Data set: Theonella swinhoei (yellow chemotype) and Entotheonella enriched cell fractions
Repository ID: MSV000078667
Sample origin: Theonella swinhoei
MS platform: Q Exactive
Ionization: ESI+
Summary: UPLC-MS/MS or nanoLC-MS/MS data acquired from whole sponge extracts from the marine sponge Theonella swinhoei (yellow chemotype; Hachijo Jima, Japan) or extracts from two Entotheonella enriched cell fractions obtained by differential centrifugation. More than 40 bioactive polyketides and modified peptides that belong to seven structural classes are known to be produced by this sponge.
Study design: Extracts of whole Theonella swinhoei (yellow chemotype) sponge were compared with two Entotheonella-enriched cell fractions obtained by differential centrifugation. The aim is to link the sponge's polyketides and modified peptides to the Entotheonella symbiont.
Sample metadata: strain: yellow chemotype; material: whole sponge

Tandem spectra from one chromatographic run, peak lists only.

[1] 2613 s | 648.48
227.2006 (100) / 228.2045 (11) / 233.1745 (49) / 291.2154 (12)
309.2265 (10) / 318.9205 (23) / 341.3049 (25) / 342.3087 (8)
357.2071 (11) / 362.1376 (9)

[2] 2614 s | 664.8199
149.0234 (22) / 157.1223 (11) / 171.1380 (71) / 175.1329 (29)
199.1693 (17) / 227.2005 (60) / 233.1745 (11) / 255.2317 (100)
256.2351 (22) / 359.0281 (23)

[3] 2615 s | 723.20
157.1223 (36) / 171.1380 (22) / 175.1329 (100) / 199.1692 (26)
227.2004 (37) / 233.1746 (47) / 255.2317 (28) / 341.3046 (17)
393.2971 (19) / 413.2668 (18)

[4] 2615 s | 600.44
149.0234 (100) / 150.0265 (20) / 175.1328 (41) / 319.0106 (51)
321.0068 (23) / 326.9793 (22) / 344.9901 (49) / 346.9857 (22)
357.2084 (41) / 358.2115 (25)

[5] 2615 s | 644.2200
149.0234 (62) / 157.1223 (48) / 175.1330 (100) / 193.9662 (40)
211.9765 (54) / 233.1750 (39) / 284.2945 (80) / 324.1009 (18)
341.3042 (28) / 642.4666 (22)

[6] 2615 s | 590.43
149.0234 (80) / 157.1223 (28) / 171.1378 (38) / 175.1330 (57)
199.1692 (83) / 202.9846 (26) / 227.2005 (100) / 255.2316 (51)
353.1272 (37) / 447.1484 (39)

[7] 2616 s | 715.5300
267.2680 (12) / 285.2786 (11) / 341.3047 (100)

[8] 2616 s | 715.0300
149.0234 (16) / 157.1224 (6) / 175.1329 (18) / 227.2005 (10)
233.1746 (8) / 267.2680 (13) / 285.2785 (11) / 341.3047 (100)

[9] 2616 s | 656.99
149.0234 (63) / 157.1223 (39) / 175.1329 (100) / 176.1361 (10)
227.2005 (89) / 228.2041 (17) / 233.1746 (38) / 341.3046 (23)
357.2086 (14) / 458.9088 (13)

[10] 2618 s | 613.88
149.0233 (92) / 175.1328 (75) / 227.2009 (50) / 307.0995 (72)
317.0109 (64) / 319.0111 (65) / 341.9932 (64) / 342.9906 (100)
344.9901 (53) / 351.0892 (51)

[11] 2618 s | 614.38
149.0233 (93) / 175.1329 (98) / 307.0990 (65) / 317.0100 (56)
319.0103 (59) / 324.9796 (46) / 341.9925 (62) / 342.9900 (100)
344.9893 (53) / 437.1054 (48)

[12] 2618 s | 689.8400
149.0233 (98) / 150.0268 (12) / 157.1222 (39) / 167.0339 (11)
175.1329 (100) / 233.1746 (41) / 341.3046 (31) / 356.2127 (11)
357.2085 (40) / 375.2184 (12)

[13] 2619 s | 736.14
227.2003 (37) / 228.2037 (6) / 267.2679 (23) / 268.2709 (6)
285.2784 (9) / 341.3045 (100) / 342.3079 (30)

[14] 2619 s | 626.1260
149.0233 (100) / 157.1223 (33) / 167.0336 (10) / 175.1328 (64)
227.2003 (76) / 233.1748 (25) / 285.0098 (14) / 299.0610 (13)
355.0690 (17) / 383.8855 (9)

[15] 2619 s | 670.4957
149.0233 (95) / 157.1223 (35) / 175.1329 (91) / 227.2004 (100)
233.1744 (39) / 285.0091 (22) / 312.3257 (95) / 341.3044 (30)
355.0695 (22) / 357.2088 (22)

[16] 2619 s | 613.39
149.0233 (100) / 175.1329 (59) / 227.2004 (59) / 307.0991 (64)
317.0103 (60) / 319.0107 (60) / 341.9930 (57) / 342.9897 (93)
344.9900 (54) / 437.1058 (46)

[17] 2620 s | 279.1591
57.0707 (11) / 71.0863 (5) / 118.9428 (25) / 136.9532 (14)
149.0233 (100) / 150.0266 (10) / 160.9895 (20) / 179.0001 (40)

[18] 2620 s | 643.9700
149.0234 (45) / 157.1222 (41) / 175.1329 (100) / 193.9661 (41)
211.9766 (58) / 233.1745 (33) / 284.2947 (37) / 324.1017 (23)
641.4610 (47) / 642.4623 (50)

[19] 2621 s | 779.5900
167.0338 (57) / 168.0373 (6) / 199.1686 (9) / 227.2003 (100)
228.2038 (16) / 241.1793 (16) / 255.2316 (11) / 259.1900 (9)

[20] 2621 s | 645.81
149.0233 (66) / 157.1223 (42) / 175.1329 (100) / 193.9655 (14)
211.9764 (24) / 233.1746 (36) / 312.3253 (16) / 341.3054 (23)
357.2059 (14) / 362.1374 (15)

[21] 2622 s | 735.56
175.1328 (6) / 227.2003 (100) / 228.2038 (16) / 267.2679 (22)
268.2711 (5) / 285.2784 (8) / 341.3046 (99) / 342.3079 (27)

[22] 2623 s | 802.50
167.0340 (13) / 168.0374 (5) / 189.0157 (6) / 301.1406 (26)
339.1985 (6) / 357.2082 (24) / 375.2169 (6) / 413.2657 (100)
414.2684 (19) / 505.2241 (4)

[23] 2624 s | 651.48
149.0233 (81) / 157.1223 (44) / 171.1379 (11) / 175.1329 (100)
176.1363 (10) / 227.2005 (61) / 228.2038 (11) / 233.1747 (39)
254.8883 (11) / 383.8855 (29)

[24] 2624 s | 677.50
227.2004 (39) / 233.1745 (100) / 291.2169 (21) / 307.2625 (14)
311.2925 (16) / 341.3059 (31) / 367.2684 (15) / 393.2969 (31)
475.1440 (15) / 501.1586 (24)

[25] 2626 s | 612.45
149.0233 (97) / 175.1329 (77) / 227.2005 (69) / 299.0612 (61)
307.0991 (75) / 317.0105 (66) / 319.0108 (55) / 324.9794 (48)
341.9925 (52) / 342.9900 (100)

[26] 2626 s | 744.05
227.2005 (30) / 233.1746 (79) / 299.0614 (75) / 300.0618 (35)
341.3047 (80) / 355.0693 (26) / 357.2088 (30) / 359.0279 (54)
413.2668 (100) / 414.2708 (33)

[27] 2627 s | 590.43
133.0860 (15) / 149.0233 (63) / 157.1223 (38) / 171.1379 (31)
175.1329 (74) / 199.1691 (73) / 227.2005 (100) / 233.1745 (19)
255.2318 (41) / 353.1272 (19)

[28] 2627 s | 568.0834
149.0233 (92) / 157.1224 (28) / 175.1329 (59) / 211.9765 (28)
227.2005 (100) / 233.1749 (17) / 341.3051 (18) / 407.8169 (18)
425.8275 (38) / 426.8273 (21)

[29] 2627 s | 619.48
157.1223 (11) / 171.1378 (9) / 175.1328 (24) / 199.1692 (91)
200.1727 (12) / 227.2004 (100) / 228.2038 (18) / 233.1744 (10)
255.2318 (13) / 312.3259 (20)

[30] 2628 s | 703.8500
149.0233 (30) / 312.3257 (100) / 313.3289 (26)

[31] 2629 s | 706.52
149.0233 (100) / 150.0266 (14) / 157.1223 (17) / 167.0339 (13)
175.1329 (43) / 227.2002 (17) / 233.1745 (16) / 312.3257 (42)
313.3289 (49) / 314.3318 (20)

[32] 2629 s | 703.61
149.0233 (31) / 312.3256 (100) / 313.3289 (25)

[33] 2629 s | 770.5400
301.1406 (24) / 338.1894 (5) / 341.3046 (6) / 357.2082 (7)
413.2659 (100) / 414.2690 (19)

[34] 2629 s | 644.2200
133.0856 (12) / 149.0234 (36) / 157.1222 (40) / 175.1329 (100)
193.9656 (12) / 211.9759 (17) / 233.1745 (35) / 312.3259 (29)
641.4608 (22) / 642.4629 (45)

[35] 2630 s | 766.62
167.0338 (100) / 168.0375 (8) / 175.1330 (14) / 227.2006 (6)
233.1743 (5) / 279.1595 (5) / 341.3053 (8) / 393.2974 (15)
394.3000 (18)

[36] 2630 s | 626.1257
149.0234 (100) / 157.1222 (32) / 167.0336 (11) / 175.1329 (74)
227.2004 (94) / 233.1747 (20) / 285.0085 (12) / 312.3257 (50)
313.3295 (36) / 355.0685 (18)

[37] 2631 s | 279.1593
57.0707 (12) / 90.9482 (4) / 118.9428 (41) / 136.9532 (26)
149.0233 (100) / 150.0266 (10) / 160.9894 (34) / 179.0000 (71)
180.0025 (5)

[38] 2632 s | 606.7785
133.0860 (27) / 149.0234 (52) / 157.1222 (47) / 175.1329 (100)
211.9760 (15) / 227.2003 (93) / 228.2034 (21) / 233.1742 (34)
266.9582 (29) / 312.3259 (21)

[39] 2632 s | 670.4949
149.0233 (23) / 157.1223 (12) / 175.1329 (32) / 227.2003 (36)
233.1745 (14) / 285.0090 (9) / 312.3257 (100) / 313.3289 (21)
355.0691 (9) / 359.0279 (11)

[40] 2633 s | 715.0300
149.0233 (100) / 150.0266 (7) / 157.1223 (23) / 167.0339 (9)
175.1329 (57) / 227.2003 (41) / 233.1744 (24) / 312.3253 (14)
341.3045 (12) / 343.1927 (8)

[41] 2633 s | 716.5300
149.0233 (100) / 150.0267 (7) / 157.1223 (11) / 167.0339 (14)
175.1328 (30) / 227.2003 (27) / 233.1745 (15) / 312.3258 (13)
341.3045 (22) / 343.1943 (5)

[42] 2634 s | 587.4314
149.0234 (59) / 157.1223 (46) / 175.1329 (100) / 218.9949 (15)
227.2005 (41) / 228.2038 (28) / 233.1744 (26) / 264.0648 (17)
357.2100 (23) / 413.2664 (34)

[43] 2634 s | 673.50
227.2003 (100) / 228.2036 (18) / 233.1745 (37) / 284.2940 (11)
299.0612 (8) / 307.2632 (13) / 312.3258 (64) / 313.3289 (44)
341.3041 (11) / 393.2982 (19)

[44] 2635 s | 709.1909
149.0233 (44) / 157.1223 (40) / 159.1379 (9) / 175.1329 (100)
176.1363 (11) / 199.1692 (10) / 227.2004 (70) / 233.1746 (43)
312.3260 (12) / 413.2660 (21)

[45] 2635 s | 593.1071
149.0233 (45) / 157.1223 (30) / 175.1328 (61) / 199.1692 (67)
227.2004 (76) / 239.0947 (37) / 285.0093 (100) / 299.0614 (54)
312.3256 (48) / 355.0693 (52)

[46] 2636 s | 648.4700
148.0250 (10) / 149.0234 (52) / 157.1224 (49) / 175.1329 (100)
176.1361 (9) / 227.2002 (61) / 233.1744 (36) / 291.2163 (9)
312.3256 (65) / 313.3283 (13)

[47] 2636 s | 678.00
149.0233 (55) / 157.1223 (39) / 171.1379 (25) / 175.1328 (100)
199.1694 (14) / 227.2003 (30) / 233.1746 (41) / 255.2318 (32)
312.3261 (14) / 393.2969 (20)

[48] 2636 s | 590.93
149.0233 (25) / 157.1224 (29) / 171.1378 (26) / 175.1328 (50)
199.1691 (80) / 227.2003 (100) / 255.2316 (38) / 285.0093 (56)
312.3262 (35) / 355.0695 (30)

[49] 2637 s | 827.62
171.1375 (10) / 175.1328 (27) / 227.2003 (100) / 228.2039 (53)
229.2066 (15) / 233.1741 (10) / 279.1588 (10) / 283.2625 (6)
357.2062 (10) / 597.3767 (10)

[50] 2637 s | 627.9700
149.0233 (88) / 157.1221 (30) / 175.1329 (77) / 227.2003 (100)
228.2038 (17) / 233.1749 (24) / 285.0089 (18) / 312.3256 (15)
313.3289 (16) / 355.0689 (20)

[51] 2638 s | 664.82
149.0234 (34) / 157.1223 (28) / 171.1380 (33) / 175.1329 (70)
199.1692 (32) / 227.2004 (100) / 228.2038 (11) / 233.1743 (28)
255.2317 (42) / 359.0281 (27)

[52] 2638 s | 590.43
133.0861 (11) / 149.0233 (33) / 157.1223 (22) / 171.1380 (26)
175.1329 (50) / 199.1692 (77) / 227.2003 (100) / 233.1747 (17)
255.2317 (36) / 312.3255 (27)

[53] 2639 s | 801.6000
167.0338 (86) / 168.0372 (19) / 301.1403 (27) / 357.2083 (9)
413.2658 (100)

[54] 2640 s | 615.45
149.0232 (80) / 263.0574 (53) / 307.0988 (84) / 317.0102 (71)
319.0105 (94) / 321.0063 (45) / 324.9787 (52) / 342.9896 (100)
344.9905 (73) / 351.0883 (49)

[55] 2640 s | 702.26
149.0232 (30) / 312.3255 (100) / 313.3286 (23)

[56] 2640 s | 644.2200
149.0233 (39) / 157.1222 (37) / 175.1329 (100) / 193.9660 (70)
211.9764 (93) / 233.1743 (34) / 306.0896 (26) / 312.3253 (39)
323.0932 (27) / 324.1008 (30)

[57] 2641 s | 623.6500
211.9764 (5) / 227.2003 (16) / 312.3256 (100) / 313.3288 (24)

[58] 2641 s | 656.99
149.0233 (45) / 157.1223 (49) / 159.1378 (9) / 175.1329 (100)
176.1363 (11) / 227.2005 (48) / 228.2039 (9) / 233.1744 (46)
291.2164 (10) / 312.3256 (12)

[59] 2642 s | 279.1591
57.0707 (11) / 71.0862 (4) / 118.9428 (35) / 136.9531 (18)
149.0233 (100) / 150.0266 (9) / 160.9894 (30) / 179.0000 (57)

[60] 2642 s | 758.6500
157.1222 (37) / 175.1329 (100) / 227.2007 (60) / 233.1741 (53)
241.1793 (58) / 259.1896 (37) / 299.0612 (60) / 310.1584 (39)
329.1764 (48) / 359.0291 (42)
